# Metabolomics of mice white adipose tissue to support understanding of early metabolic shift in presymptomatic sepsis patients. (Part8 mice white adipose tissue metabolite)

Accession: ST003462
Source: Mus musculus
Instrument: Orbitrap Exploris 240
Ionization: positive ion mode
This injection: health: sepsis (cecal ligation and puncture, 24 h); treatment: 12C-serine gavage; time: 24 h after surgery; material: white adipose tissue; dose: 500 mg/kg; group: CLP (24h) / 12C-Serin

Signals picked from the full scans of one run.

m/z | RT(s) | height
649.304 | 617 | 8.1e4
267.231 | 617 | 7.8e4
254.248 | 617 | 7.3e4
194.115 | 618 | 3.7e5
283.263 | 618 | 3.7e5
135.080 | 618 | 8.1e4
119.086 | 618 | 7.7e4
322.295 | 618 | 7.4e4
187.133 | 618 | 7.2e4
325.235 | 618 | 2.1e5
303.253 | 618 | 8.9e4
507.793 | 618 | 8.9e4
197.117 | 618 | 7.8e4
70.073 | 618 | 6.8e4
206.988 | 618 | 6.2e4
326.269 | 619 | 1.1e5
587.868 | 619 | 7.7e4
265.253 | 619 | 7.4e4
634.453 | 619 | 6.9e4
103.075 | 619 | 6.6e4
343.296 | 619 | 6.1e4
521.773 | 619 | 6.0e4
653.407 | 620 | 8.4e4
89.964 | 620 | 7.7e4
556.442 | 620 | 6.7e4
152.969 | 620 | 6.6e4
123.055 | 620 | 5.2e4
225.185 | 620 | 7.4e4
503.799 | 620 | 6.9e4
163.075 | 620 | 6.7e4
295.226 | 620 | 6.7e4
394.352 | 620 | 6.3e4
129.048 | 620 | 5.4e4
399.272 | 621 | 1.2e5
98.079 | 621 | 8.0e4
297.279 | 621 | 7.8e4
93.070 | 621 | 7.8e4
526.432 | 621 | 6.6e4
489.314 | 621 | 6.4e4
347.125 | 621 | 6.2e4
370.295 | 622 | 2.1e5
760.463 | 622 | 8.4e4
546.400 | 622 | 6.5e4
229.143 | 622 | 6.1e4
230.890 | 622 | 5.6e4
543.842 | 622 | 1.2e5
414.321 | 622 | 1.2e5
619.527 | 622 | 9.7e4
502.374 | 622 | 8.3e4
177.112 | 622 | 6.5e4
355.287 | 622 | 5.4e4
215.126 | 623 | 6.6e4
153.127 | 623 | 6.3e4
570.458 | 623 | 5.2e4
380.301 | 624 | 6.1e4
399.347 | 624 | 7.6e4
253.143 | 624 | 7.2e4
199.133 | 624 | 6.5e4
133.960 | 624 | 6.3e4
463.343 | 625 | 1.1e5
207.159 | 625 | 8.1e4
446.801 | 625 | 7.7e4
278.247 | 625 | 7.5e4
321.240 | 625 | 6.3e4
127.075 | 625 | 6.2e4
631.895 | 625 | 5.6e4
458.348 | 626 | 7.9e4
551.345 | 626 | 7.4e4
326.147 | 626 | 6.9e4
142.086 | 626 | 5.6e4
115.039 | 626 | 1.5e5
85.101 | 626 | 7.9e4
185.154 | 626 | 6.6e4
365.303 | 626 | 6.3e4
313.177 | 626 | 6.0e4
469.295 | 626 | 5.8e4
347.316 | 627 | 1.6e5
491.309 | 627 | 8.2e4
609.881 | 627 | 7.5e4
284.267 | 627 | 6.9e4
207.174 | 627 | 6.7e4
192.008 | 627 | 6.6e4
200.165 | 627 | 6.2e4
114.055 | 627 | 6.2e4
106.086 | 627 | 6.0e4
184.133 | 627 | 5.9e4
471.236 | 628 | 5.8e5
444.299 | 628 | 4.0e5
449.254 | 628 | 3.6e5
487.210 | 628 | 2.6e5
403.127 | 628 | 1.3e5
190.988 | 628 | 6.9e4
820.599 | 628 | 6.7e4
371.101 | 628 | 5.5e5
315.134 | 628 | 7.7e4
193.970 | 628 | 7.6e4
528.768 | 628 | 6.8e4
172.170 | 628 | 6.0e4
350.327 | 628 | 5.8e4
143.107 | 628 | 5.8e4
315.253 | 629 | 6.6e4
448.349 | 629 | 5.5e4
434.853 | 630 | 8.2e4
287.149 | 630 | 7.8e4
732.547 | 630 | 2.2e5
615.455 | 630 | 7.9e4
168.102 | 630 | 6.4e4
521.772 | 630 | 5.9e4
228.232 | 631 | 4.2e5
67.054 | 631 | 7.1e4
347.126 | 631 | 6.3e4
394.352 | 631 | 5.4e4
600.698 | 632 | 8.9e4
608.385 | 632 | 8.2e4
848.516 | 632 | 8.0e4
144.102 | 632 | 7.1e4
672.411 | 632 | 5.8e4
314.268 | 632 | 1.7e5
111.080 | 632 | 8.4e4
532.710 | 632 | 7.5e4
244.227 | 632 | 6.8e4
113.096 | 632 | 6.2e4
644.494 | 633 | 4.0e5
689.525 | 633 | 9.4e4
564.359 | 633 | 8.2e4
313.310 | 633 | 7.3e4
570.458 | 633 | 5.6e4
132.102 | 633 | 5.5e4
237.185 | 634 | 9.3e4
193.143 | 634 | 9.3e4
142.086 | 634 | 7.2e4
202.144 | 634 | 5.7e4
229.143 | 634 | 5.7e4
109.065 | 634 | 8.2e4
213.185 | 634 | 8.2e4
187.096 | 634 | 7.4e4
619.528 | 634 | 6.5e4
503.799 | 634 | 6.5e4
600.468 | 635 | 4.7e5
505.390 | 635 | 1.1e5
579.362 | 635 | 8.0e4
197.117 | 635 | 7.9e4
154.123 | 635 | 7.0e4
391.342 | 636 | 1.2e5
328.012 | 636 | 7.0e4
287.269 | 636 | 6.4e4
233.175 | 636 | 6.1e4
522.753 | 636 | 6.1e4
379.238 | 636 | 4.7e5
515.263 | 636 | 3.8e5
493.280 | 636 | 3.6e5
362.211 | 636 | 1.9e5
394.316 | 636 | 7.6e4
250.086 | 637 | 3.5e5
531.236 | 637 | 1.3e5
457.400 | 637 | 1.2e5
572.453 | 637 | 1.2e5
384.193 | 637 | 1.1e5
413.324 | 637 | 1.0e5
760.585 | 637 | 7.7e4
158.962 | 637 | 6.2e4
152.969 | 637 | 6.2e4
237.221 | 638 | 8.7e4
609.881 | 638 | 7.0e4
804.490 | 638 | 6.8e4
88.039 | 638 | 6.4e4
187.133 | 638 | 1.1e5
535.335 | 638 | 1.0e5
193.970 | 638 | 9.3e4
103.075 | 638 | 7.9e4
295.226 | 638 | 6.1e4
193.159 | 638 | 5.5e4
188.128 | 639 | 3.0e5
341.209 | 639 | 2.9e5
173.117 | 639 | 2.2e5
320.279 | 639 | 2.1e5
771.476 | 639 | 1.2e5
441.330 | 639 | 1.1e5
135.080 | 639 | 1.1e5
352.246 | 639 | 1.1e5
211.206 | 639 | 1.0e5
213.160 | 639 | 9.7e4
142.123 | 639 | 9.6e4
555.353 | 639 | 7.0e4
148.097 | 639 | 6.9e4
139.075 | 639 | 6.3e4
749.464 | 639 | 1.5e5
175.090 | 639 | 1.1e5
565.855 | 639 | 9.7e4
135.102 | 639 | 8.4e4
229.143 | 639 | 6.2e4
631.393 | 640 | 1.0e5
136.990 | 640 | 8.5e4
237.185 | 640 | 7.7e4
119.086 | 640 | 6.5e4
207.174 | 640 | 5.8e4
97.101 | 641 | 8.6e4
469.296 | 641 | 7.5e4
246.178 | 641 | 7.0e4
495.224 | 641 | 6.5e4
256.300 | 641 | 6.2e4
776.573 | 641 | 1.1e5
749.965 | 641 | 1.0e5
190.988 | 641 | 8.1e4
733.551 | 641 | 7.9e4
363.311 | 641 | 7.6e4
103.050 | 641 | 7.2e4
183.138 | 641 | 7.0e4
343.296 | 641 | 6.6e4
144.102 | 641 | 6.4e4
200.165 | 641 | 6.3e4
549.507 | 641 | 6.2e4
558.403 | 641 | 6.2e4
727.450 | 642 | 2.3e5
253.180 | 642 | 9.0e4
153.127 | 642 | 8.3e4
513.322 | 642 | 8.1e4
253.143 | 642 | 7.4e4
479.371 | 642 | 6.3e4
313.178 | 642 | 6.0e4
168.102 | 642 | 5.9e4
369.428 | 643 | 9.7e4
517.778 | 643 | 9.0e4
127.075 | 643 | 7.0e4
326.147 | 643 | 6.3e4
268.227 | 643 | 6.1e4
285.206 | 643 | 6.0e4
361.222 | 643 | 5.8e4
688.521 | 643 | 2.6e5
261.221 | 643 | 1.7e5
457.350 | 643 | 1.6e5
483.377 | 643 | 1.2e5
143.070 | 643 | 7.7e4
331.889 | 643 | 6.9e4
106.086 | 643 | 5.9e4
401.338 | 644 | 1.9e5
559.289 | 644 | 1.3e5
141.001 | 644 | 7.5e4
705.437 | 645 | 2.7e5
645.499 | 645 | 1.3e5
225.185 | 645 | 7.2e4
150.112 | 645 | 7.1e4
469.329 | 645 | 6.0e4
514.789 | 645 | 5.5e4
249.206 | 645 | 8.0e4
284.267 | 645 | 6.2e4
89.964 | 645 | 5.6e4
683.424 | 646 | 4.1e5
73.969 | 646 | 7.4e4
601.471 | 647 | 1.5e5
115.039 | 647 | 1.5e5
192.008 | 647 | 7.3e4
336.311 | 647 | 7.2e4
73.067 | 647 | 5.3e4
70.073 | 647 | 7.4e4
422.311 | 647 | 7.1e4
661.411 | 648 | 5.5e5
243.195 | 648 | 9.4e4
415.211 | 648 | 8.9e4
174.962 | 648 | 6.6e4
593.442 | 648 | 6.0e4
154.123 | 648 | 5.8e4
209.138 | 648 | 5.8e4
148.973 | 648 | 5.6e4
556.442 | 649 | 5.3e5
529.382 | 649 | 1.2e5
87.085 | 649 | 8.6e4
637.468 | 649 | 7.5e4
207.159 | 649 | 6.1e4
503.799 | 649 | 5.9e4
281.210 | 649 | 5.3e4
512.416 | 649 | 5.7e5
639.398 | 649 | 5.6e5
716.437 | 649 | 7.5e4
233.175 | 649 | 6.8e4
368.425 | 650 | 3.4e5
504.389 | 650 | 1.3e5
319.284 | 650 | 1.0e5
246.178 | 650 | 7.9e4
113.096 | 650 | 7.6e4
183.174 | 650 | 7.5e4
489.314 | 650 | 7.0e4
193.970 | 650 | 7.0e4
434.852 | 650 | 6.3e4
172.170 | 650 | 6.2e4
576.378 | 651 | 3.6e5
532.710 | 651 | 7.8e4
199.133 | 651 | 6.9e4
347.125 | 651 | 6.5e4
507.369 | 651 | 1.6e5
358.308 | 651 | 1.0e5
285.298 | 651 | 8.1e4
615.456 | 651 | 7.7e4
139.075 | 651 | 6.9e4
143.107 | 651 | 6.5e4
215.126 | 651 | 6.3e4
468.389 | 652 | 5.1e5
503.887 | 652 | 1.7e5
485.356 | 652 | 1.6e5
481.817 | 652 | 8.4e4
244.227 | 652 | 6.6e4
155.047 | 652 | 6.1e4
424.363 | 653 | 3.3e5
521.829 | 653 | 9.8e4
313.310 | 653 | 7.6e4
67.054 | 653 | 7.2e4
96.044 | 653 | 6.7e4
106.086 | 653 | 5.8e4
336.326 | 653 | 3.2e5
257.248 | 653 | 8.9e4
215.164 | 653 | 5.3e4
463.342 | 654 | 1.6e5
602.429 | 654 | 1.0e5
187.133 | 654 | 8.5e4
267.230 | 654 | 8.0e4
672.489 | 655 | 1.6e5
291.232 | 655 | 1.1e5
168.102 | 655 | 7.5e4
197.117 | 655 | 6.2e4
470.811 | 655 | 6.1e4
441.330 | 655 | 2.1e5
125.032 | 655 | 7.9e4
580.416 | 655 | 7.4e4
183.138 | 655 | 7.3e4
518.812 | 655 | 6.9e4
245.051 | 655 | 6.6e4
591.496 | 655 | 5.9e4
236.072 | 656 | 1.2e5
558.403 | 656 | 9.0e4
337.272 | 656 | 6.7e4
156.102 | 656 | 5.7e4
533.341 | 656 | 5.7e4
699.267 | 657 | 2.9e5
628.463 | 657 | 2.1e5
820.599 | 657 | 1.4e5
244.191 | 657 | 8.5e4
187.096 | 657 | 5.8e4
281.173 | 657 | 5.3e4
540.447 | 657 | 4.6e5
620.404 | 657 | 2.6e5
421.340 | 657 | 8.7e4
399.358 | 658 | 4.8e5
331.889 | 658 | 6.6e4
113.096 | 658 | 5.8e4
776.573 | 659 | 2.3e5
584.437 | 659 | 2.0e5
397.303 | 659 | 7.7e4
135.117 | 659 | 7.3e4
468.290 | 659 | 1.4e5
631.393 | 659 | 1.0e5
514.878 | 659 | 8.4e4
103.050 | 659 | 7.2e4
218.211 | 659 | 6.5e4
632.277 | 659 | 5.9e4
732.547 | 660 | 3.2e5
536.390 | 660 | 1.1e5
624.236 | 660 | 8.6e4
335.279 | 660 | 7.2e4
183.174 | 660 | 7.2e4
237.185 | 660 | 6.8e4
492.364 | 660 | 1.4e5
469.295 | 660 | 1.2e5
557.348 | 660 | 8.5e4
246.862 | 660 | 8.2e4
514.376 | 660 | 8.1e4
98.079 | 660 | 8.0e4
347.125 | 660 | 6.7e4
88.022 | 660 | 6.5e4
684.203 | 660 | 6.1e4
540.411 | 661 | 2.0e5
89.964 | 661 | 6.9e4
184.133 | 661 | 6.1e4
688.521 | 662 | 5.0e5
664.427 | 662 | 1.6e5
115.039 | 662 | 1.4e5
323.916 | 662 | 9.7e4
277.214 | 662 | 8.4e4
152.969 | 662 | 6.5e4
255.232 | 662 | 4.4e5
584.473 | 662 | 2.3e5
237.221 | 662 | 1.7e5
242.248 | 662 | 9.9e4
365.303 | 662 | 9.7e4
804.490 | 662 | 8.0e4
528.767 | 662 | 7.6e4
103.075 | 662 | 7.3e4
150.112 | 662 | 6.6e4
143.107 | 662 | 6.5e4
223.169 | 663 | 9.3e4
248.258 | 663 | 8.9e4
136.990 | 663 | 8.0e4
153.127 | 663 | 7.7e4
187.133 | 663 | 7.2e4
361.222 | 663 | 6.1e4
644.494 | 664 | 5.2e5
952.578 | 664 | 2.3e5
716.516 | 664 | 1.1e5
470.351 | 664 | 1.1e5
461.363 | 664 | 9.9e4
213.185 | 664 | 6.8e4
